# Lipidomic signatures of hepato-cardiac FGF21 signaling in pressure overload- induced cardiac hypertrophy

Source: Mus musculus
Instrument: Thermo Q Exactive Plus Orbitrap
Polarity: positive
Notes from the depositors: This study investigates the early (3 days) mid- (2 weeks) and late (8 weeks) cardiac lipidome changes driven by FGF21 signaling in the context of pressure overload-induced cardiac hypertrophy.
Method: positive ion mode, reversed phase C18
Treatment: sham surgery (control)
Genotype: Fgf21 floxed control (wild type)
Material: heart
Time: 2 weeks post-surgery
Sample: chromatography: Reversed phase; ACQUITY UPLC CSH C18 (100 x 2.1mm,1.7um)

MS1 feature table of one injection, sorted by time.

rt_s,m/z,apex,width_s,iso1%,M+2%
283,985.5284,1.1e5,8,65,-
283,528.4982,8.8e4,4,-,-
283,484.4870,7.8e4,5,-,-
283,406.2434,6.7e4,245,-,-
284,429.3721,5.3e5,5,29,-
284,816.5533,4.9e5,9,54,14
284,894.5997,3.5e5,7,54,17
284,776.5207,9.3e4,12,56,-
284,479.3701,7.6e4,4,-,-
285,376.3126,1.3e6,6,48,-
286,826.5353,5.8e5,8,50,-
286,424.4873,3.2e5,127,-,-
286,850.5741,1.7e5,9,50,-
286,862.6071,1.1e5,8,47,-
287,854.5692,1.5e6,6,54,14
287,675.5436,1.0e6,7,40,8
287,876.5510,1.0e5,7,50,-
288,195.1225,1.4e5,14,-,-
288,697.5251,1.0e5,8,47,-
288,422.2744,8.3e4,49,-,-
288,736.4912,7.9e4,7,-,-
288,434.2748,7.7e4,183,-,-
288,536.4885,7.2e4,4,-,-
289,623.5032,1.3e6,6,45,9
289,905.5142,4.6e5,6,44,16
289,883.5324,3.6e5,5,48,14
289,1245.9180,3.1e5,6,79,35
289,927.4966,1.4e5,5,49,-
289,942.6063,9.0e4,4,-,-
290,623.4633,1.6e6,6,77,-
290,415.9771,6.6e5,7,85,-
290,790.5377,5.2e5,8,46,14
290,707.5565,2.2e5,5,41,-
290,928.5902,1.8e5,6,59,-
290,474.2846,8.2e4,166,-,-
290,712.5272,6.6e4,9,-,-
291,830.5690,1.1e6,7,51,14
292,781.5466,3.2e5,3,-,-
292,836.5909,2.2e5,6,53,33
292,762.5435,1.1e5,14,47,-
